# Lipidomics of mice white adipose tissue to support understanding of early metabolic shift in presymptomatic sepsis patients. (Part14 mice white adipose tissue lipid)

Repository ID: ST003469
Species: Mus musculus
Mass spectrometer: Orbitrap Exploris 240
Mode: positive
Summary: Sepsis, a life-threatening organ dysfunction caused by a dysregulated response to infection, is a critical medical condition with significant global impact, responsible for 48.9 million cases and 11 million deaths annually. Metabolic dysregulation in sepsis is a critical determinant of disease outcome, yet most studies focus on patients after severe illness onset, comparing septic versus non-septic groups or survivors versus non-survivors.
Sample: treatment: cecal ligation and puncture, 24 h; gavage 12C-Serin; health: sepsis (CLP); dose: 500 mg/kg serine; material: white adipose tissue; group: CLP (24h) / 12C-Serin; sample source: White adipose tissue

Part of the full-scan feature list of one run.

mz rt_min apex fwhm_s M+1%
412.379 1.56 1.1e6 3 28
319.284 1.57 5.9e5 4 21
415.321 1.57 5.1e5 4 29
373.080 1.58 7.4e5 3 24
377.326 1.58 3.1e5 10 19
558.134 1.58 3.0e5 5 47
488.410 1.58 2.6e5 4 41
710.395 1.59 2.8e6 3 42
637.305 1.59 1.5e6 3 35
682.363 1.59 1.5e6 3 39
224.128 1.59 8.7e5 78 -
696.380 1.59 6.1e5 3 40
595.137 1.59 2.9e5 4 -
394.353 1.61 3.0e5 12 25
311.258 1.63 6.9e5 10 -
438.298 1.63 4.1e5 4 26
279.232 1.63 2.8e5 13 24
333.240 1.63 2.1e5 9 24
333.300 1.64 2.5e5 13 -
438.395 1.66 2.5e5 5 35
532.421 1.68 5.4e5 4 31
381.300 1.68 3.1e5 3 25
481.314 1.68 3.1e5 4 33
219.174 1.68 3.0e5 9 -
504.390 1.69 4.9e5 3 32
441.321 1.69 4.0e5 4 24
476.358 1.69 2.8e5 4 39
354.337 1.72 2.8e5 3 27
523.097 1.73 1.0e6 7 49
540.124 1.73 8.7e5 4 48
505.087 1.74 1.0e6 4 44
568.155 1.74 4.7e5 4 51
429.089 1.74 2.5e5 10 31
650.439 1.75 3.4e5 8 33
630.172 1.75 2.9e5 5 64
462.313 1.76 4.6e5 3 34
464.410 1.81 1.2e6 3 32
676.455 1.83 2.4e5 7 44
373.080 1.84 2.5e5 5 29
716.552 1.84 2.3e5 4 33
300.290 1.86 1.3e6 4 20
521.118 1.86 6.0e5 5 52
556.154 1.86 2.3e5 6 48
584.188 1.87 3.8e5 3 44
630.173 1.88 4.5e5 4 55
392.201 1.88 4.1e5 3 27
672.526 1.88 2.5e5 4 34
332.143 1.88 2.3e5 3 -
428.374 1.89 2.2e6 4 27
540.124 1.89 1.0e6 4 43
505.087 1.89 8.3e5 5 47
568.156 1.89 5.9e5 4 52
313.274 1.89 5.5e5 5 22
300.145 1.89 2.9e5 31 -
808.569 1.89 2.6e5 7 42
299.258 1.89 2.5e5 4 17
628.500 1.93 2.9e5 4 39
427.303 1.94 7.6e5 4 25
387.311 1.94 7.0e5 5 25
450.379 1.94 3.4e5 4 24
326.305 1.98 1.5e6 3 -
568.156 1.98 4.8e5 2 -
523.097 1.99 1.8e6 3 48
505.087 1.99 8.3e5 3 -
227.022 2.02 2.7e6 4 -
227.040 2.02 1.1e6 5 -
229.001 2.02 8.3e5 4 -
248.059 2.03 1.8e6 5 -
429.088 2.03 1.2e6 6 -
285.009 2.04 2.5e6 3 -
503.107 2.04 2.2e6 5 -
268.978 2.04 1.5e6 5 -
227.449 2.04 9.6e5 5 -
207.033 2.04 9.5e5 5 -
598.185 2.04 9.3e5 4 -
250.038 2.04 8.8e5 5 -
341.055 2.04 8.1e5 7 -
482.324 2.05 1.9e6 4 -
267.000 2.05 1.2e6 5 -
581.189 2.05 1.2e6 5 -
574.432 2.06 1.7e6 3 -
518.368 2.07 2.3e6 4 -
546.400 2.07 1.0e6 3 -
321.242 2.09 5.4e5 4 -
568.158 2.10 3.3e5 3 -
525.095 2.10 3.3e5 3 -
614.143 2.11 1.1e6 6 63
523.097 2.11 7.9e5 4 -
540.123 2.11 6.6e5 4 49
598.117 2.11 4.4e5 4 -
599.115 2.11 3.1e5 5 34
481.157 2.11 2.3e5 6 -
597.116 2.12 6.2e5 6 -
480.157 2.12 3.2e5 8 -
422.399 2.12 2.9e5 4 -
214.918 2.12 2.6e5 4 -
452.395 2.14 4.9e5 5 -
714.605 2.16 1.7e6 2 42
742.637 2.16 1.5e6 2 48
741.640 2.16 3.6e5 2 -
690.141 2.16 3.5e5 4 -
389.397 2.17 2.1e5 49 -
706.507 2.18 8.3e5 6 -
499.189 2.18 3.7e5 7 23
874.785 2.18 2.8e5 4 67
669.548 2.18 2.8e5 7 34
408.368 2.18 2.6e5 7 -
705.587 2.18 2.4e5 5 -
736.453 2.18 2.3e5 5 -
875.473 2.18 2.1e5 3 -
714.473 2.19 2.2e6 4 49
680.535 2.19 1.4e6 3 87
712.514 2.19 7.0e5 4 -
369.240 2.19 5.7e5 3 26
769.471 2.19 4.7e5 3 43
813.501 2.19 3.7e5 3 40
432.227 2.19 3.6e5 4 31
350.256 2.19 3.4e5 3 -
515.161 2.19 2.3e5 7 -
913.631 2.19 2.3e5 3 -
431.208 2.19 2.2e5 5 -
726.470 2.19 2.2e5 4 -
373.081 2.19 2.2e5 9 -
239.237 2.19 2.1e5 5 -
313.274 2.20 2.6e6 4 17
735.485 2.20 2.0e6 3 39
331.284 2.20 1.9e6 5 22
683.543 2.20 1.7e6 3 -
762.504 2.20 1.6e6 3 45
1037.772 2.20 1.4e6 3 75
685.520 2.20 1.4e6 4 27
685.030 2.20 9.8e5 3 -
797.475 2.20 7.5e5 5 47
729.536 2.20 7.4e5 4 50
399.259 2.20 6.7e5 5 35
729.486 2.20 5.2e5 4 41
448.100 2.20 5.0e5 4 -
706.990 2.20 4.7e5 3 -
712.589 2.20 4.5e5 6 -
425.222 2.20 4.0e5 8 32
749.505 2.20 3.9e5 3 29
748.487 2.20 3.6e5 2 -
401.247 2.20 3.2e5 6 -
1036.775 2.20 3.1e5 3 -
953.733 2.20 3.1e5 3 63
449.097 2.20 3.1e5 5 -
1006.644 2.20 2.7e5 3 -
507.407 2.20 2.6e5 3 -
891.102 2.20 2.3e5 3 106
447.099 2.21 9.8e5 5 -
798.425 2.21 6.0e5 5 54
638.420 2.21 4.0e5 5 42
704.584 2.22 5.8e5 6 -
533.280 2.23 1.1e6 4 43
483.226 2.23 6.9e5 8 -
597.116 2.23 5.7e5 5 -
709.541 2.23 4.2e5 6 47
651.538 2.23 3.1e5 5 -
236.168 2.23 2.6e5 9 -
717.547 2.23 2.5e5 5 -
614.143 2.24 1.1e6 5 -
408.308 2.24 4.7e5 4 -
616.142 2.24 4.4e5 5 25
727.599 2.24 2.6e5 3 -
673.471 2.24 2.5e5 3 -
448.185 2.26 1.4e6 4 31
476.216 2.26 1.4e6 4 35
714.605 2.26 1.3e6 4 45
742.636 2.26 9.4e5 5 49
228.196 2.26 7.1e5 4 16
505.087 2.26 6.7e5 6 -
375.094 2.26 5.1e5 4 -
506.088 2.26 4.1e5 5 -
713.609 2.26 3.6e5 3 -
431.158 2.26 3.2e5 3 -
728.622 2.26 2.7e5 5 -
490.232 2.26 2.4e5 4 -
431.384 2.27 6.3e5 3 32
459.415 2.27 5.4e5 4 25
778.673 2.27 4.9e5 3 55
445.401 2.27 3.0e5 3 -
741.640 2.27 2.7e5 4 -
347.316 2.27 2.2e5 4 -
690.141 2.28 2.3e6 4 60
484.417 2.28 3.2e5 3 36
507.085 2.28 2.3e5 5 -
718.172 2.29 5.5e5 3 72
732.188 2.29 3.0e5 3 50
314.342 2.29 2.7e5 9 -
540.124 2.30 2.7e6 5 46
523.097 2.30 2.1e6 5 50
568.155 2.30 8.1e5 5 43
561.054 2.30 3.2e5 3 43
582.172 2.30 2.1e5 6 61
446.121 2.34 2.3e5 6 -
874.483 2.36 3.6e5 3 66
424.415 2.37 7.8e5 4 31
519.139 2.38 2.5e6 5 45
463.131 2.38 9.3e5 7 42
480.157 2.38 7.7e5 4 43
547.083 2.38 3.7e5 4 38
704.192 2.39 1.0e6 4 67
707.505 2.39 4.5e5 3 49
713.512 2.39 3.4e5 3 47
615.143 2.39 2.7e5 10 -
466.426 2.40 1.3e6 5 34
691.530 2.40 5.4e5 3 42
505.350 2.40 3.2e5 5 29
466.330 2.40 2.6e5 6 25
500.395 2.40 2.4e5 8 36
449.152 2.41 2.4e6 4 21
683.387 2.41 2.1e6 3 41
214.918 2.41 1.9e6 4 -
943.715 2.41 1.4e6 5 54
371.240 2.41 9.7e5 5 22
387.182 2.41 9.4e5 4 22
232.928 2.41 8.8e5 4 -
255.944 2.41 8.6e5 4 -
699.360 2.41 7.1e5 4 51
959.689 2.41 4.8e5 5 67
353.266 2.41 4.7e5 5 -
300.145 2.41 4.6e5 15 15
524.175 2.41 4.3e5 4 26
415.237 2.41 4.3e5 5 27
755.398 2.41 4.2e5 4 45
599.435 2.41 3.8e5 4 38
433.175 2.41 3.7e5 3 35
517.140 2.41 3.5e5 6 37
927.660 2.41 3.4e5 3 70
992.645 2.41 3.0e5 4 64
942.718 2.41 2.9e5 4 -
645.503 2.41 2.8e5 4 47
687.412 2.41 2.8e5 3 45
216.951 2.41 2.8e5 3 -
989.636 2.41 2.8e5 3 -
341.185 2.41 2.8e5 4 -
371.163 2.41 2.4e5 3 -
490.178 2.41 2.4e5 4 -
813.346 2.41 2.3e5 4 55
357.147 2.41 2.3e5 4 -
474.201 2.41 2.2e5 3 -
649.471 2.41 2.2e5 4 -
394.217 2.42 1.9e6 5 24
984.609 2.42 1.3e6 4 69
764.426 2.42 1.3e6 4 46
319.194 2.42 1.1e6 4 20
210.110 2.42 1.1e6 4 10
750.374 2.42 9.8e5 4 75
465.125 2.42 9.3e5 4 27
667.410 2.42 9.1e5 3 47
758.409 2.42 8.2e5 4 42
451.185 2.42 7.7e5 4 35
337.167 2.42 7.2e5 5 27
597.116 2.42 6.2e5 5 62
467.163 2.42 5.1e5 3 29
693.426 2.42 5.0e5 3 -
1218.844 2.42 4.8e5 4 86
917.623 2.42 4.7e5 4 54
579.106 2.42 4.6e5 6 45
1000.583 2.42 4.4e5 4 81
493.233 2.42 4.4e5 3 36
467.205 2.42 4.2e5 4 -
1046.580 2.42 4.0e5 4 92
998.661 2.42 3.8e5 4 66
335.167 2.42 3.6e5 5 24
682.388 2.42 3.6e5 4 -
334.159 2.42 3.5e5 5 -
403.155 2.42 3.3e5 5 28
654.332 2.42 3.1e5 5 36
826.397 2.42 3.0e5 4 45
1234.818 2.42 2.9e5 4 78
766.349 2.42 2.7e5 4 -
978.592 2.42 2.7e5 4 52
1280.814 2.42 2.7e5 4 89
239.967 2.42 2.7e5 3 -
1060.632 2.42 2.6e5 4 69
469.120 2.42 2.4e5 4 -
360.221 2.42 2.3e5 4 -
274.975 2.42 2.2e5 4 -
516.139 2.42 2.2e5 4 -
969.731 2.43 6.4e5 4 60
530.191 2.43 6.3e5 4 25
379.282 2.43 4.4e5 4 28
236.168 2.43 3.9e5 7 -
405.155 2.43 3.7e5 5 28
780.399 2.43 3.4e5 4 35
455.169 2.43 3.4e5 5 28
717.546 2.43 3.3e5 5 52
767.349 2.43 3.1e5 4 -
733.519 2.43 2.8e5 4 56
916.622 2.43 2.5e5 5 -
722.380 2.43 2.4e5 4 -
441.252 2.43 2.1e5 4 -
357.049 2.44 3.7e5 4 33
828.539 2.44 2.8e5 4 45
266.173 2.44 2.7e5 5 -
331.248 2.44 2.4e5 7 -
985.704 2.44 2.4e5 4 65
739.528 2.44 2.3e5 4 33
537.149 2.45 1.9e6 5 49
299.062 2.45 5.9e5 5 -
408.309 2.45 5.7e5 3 34
424.283 2.45 5.5e5 3 32
250.178 2.45 3.8e5 4 -
718.172 2.45 3.0e5 5 -
221.175 2.45 2.3e5 3 -
746.204 2.45 2.2e5 3 71
702.214 2.45 2.1e5 48 -
526.410 2.46 8.9e5 8 33
228.196 2.46 6.3e5 4 16
596.223 2.46 5.1e5 6 48
459.416 2.46 4.0e5 4 29
547.339 2.46 3.4e5 6 35
719.173 2.46 2.4e5 5 67
678.470 2.46 2.4e5 11 -
244.191 2.46 2.3e5 3 -
582.207 2.47 1.3e6 5 47
484.436 2.47 8.5e5 5 29
531.366 2.47 7.5e5 7 33
431.384 2.47 6.9e5 3 25
445.400 2.47 2.6e5 3 -
559.131 2.47 2.4e5 4 37
554.443 2.50 4.3e5 7 32
704.191 2.53 4.7e5 6 61
582.473 2.53 2.3e5 7 37
614.143 2.57 6.6e5 5 59
597.116 2.57 5.3e5 5 54
547.402 2.62 1.9e6 5 33
447.099 2.62 1.8e6 5 38
469.081 2.62 1.7e6 4 41
429.089 2.62 1.2e6 5 37
464.126 2.62 8.8e5 5 45
474.313 2.62 8.2e5 5 29
485.055 2.62 5.8e5 4 41
519.371 2.62 4.0e5 5 31
519.139 2.67 6.4e5 5 46
410.399 2.69 2.0e6 4 29
284.295 2.70 3.5e5 5 20
704.190 2.70 3.2e5 6 -
690.140 2.71 3.8e5 5 63
328.321 2.72 7.9e5 4 21
530.376 2.75 4.5e5 4 33
454.426 2.75 2.9e5 5 33
457.287 2.76 2.4e5 4 23
519.139 2.82 5.3e5 5 50
582.208 2.82 4.6e5 5 52
415.342 2.84 4.6e5 4 24
455.334 2.84 4.3e5 5 28
614.142 2.87 2.6e5 4 53
388.394 2.91 9.3e5 51 -
643.211 2.94 2.7e6 5 53
268.978 2.94 1.9e6 5 -
315.093 2.94 1.7e6 4 -
227.448 2.94 1.0e6 7 -
655.206 2.95 2.8e6 4 -
227.022 2.95 2.2e6 5 -
207.033 2.95 2.1e6 5 -
672.205 2.95 1.5e6 6 -
227.451 2.95 1.5e6 6 -
375.096 2.95 1.4e6 6 -
673.205 2.95 1.3e6 7 -
248.059 2.96 1.4e6 6 -
765.160 3.03 4.8e5 4 -
312.362 3.04 1.5e6 5 28
742.636 3.04 1.2e6 2 -
746.595 3.05 2.7e6 3 -
443.268 3.05 2.7e6 3 24
515.329 3.05 1.4e6 4 30
616.140 3.05 1.2e6 5 -
588.418 3.05 1.2e6 4 32
762.569 3.05 6.9e5 3 -
579.105 3.05 5.2e5 3 -
783.460 3.05 3.0e5 3 -
427.291 3.05 2.5e5 4 -
210.110 3.06 6.6e5 4 -
758.436 3.06 5.5e5 3 -
548.202 3.06 4.0e5 3 -
597.116 3.06 3.9e5 4 -
331.248 3.06 3.5e5 5 -
282.905 3.06 3.2e5 6 -
573.226 3.06 3.0e5 3 -
537.310 3.06 2.7e5 3 -
704.189 3.06 2.6e5 4 -
214.918 3.07 1.8e6 3 -
232.928 3.07 8.8e5 3 -
411.243 3.07 8.4e5 5 -
255.944 3.07 7.6e5 4 -
506.191 3.07 7.1e5 3 35
790.558 3.07 6.9e5 5 56
716.428 3.07 4.8e5 3 -
469.232 3.07 4.6e5 3 -
702.374 3.07 4.2e5 3 57
466.179 3.07 3.7e5 3 -
710.409 3.07 3.6e5 3 -
443.162 3.07 3.4e5 3 -
450.201 3.07 3.2e5 3 -
778.397 3.07 3.2e5 2 -
425.152 3.07 3.1e5 3 -
239.967 3.07 3.1e5 3 -
568.162 3.07 3.1e5 2 -
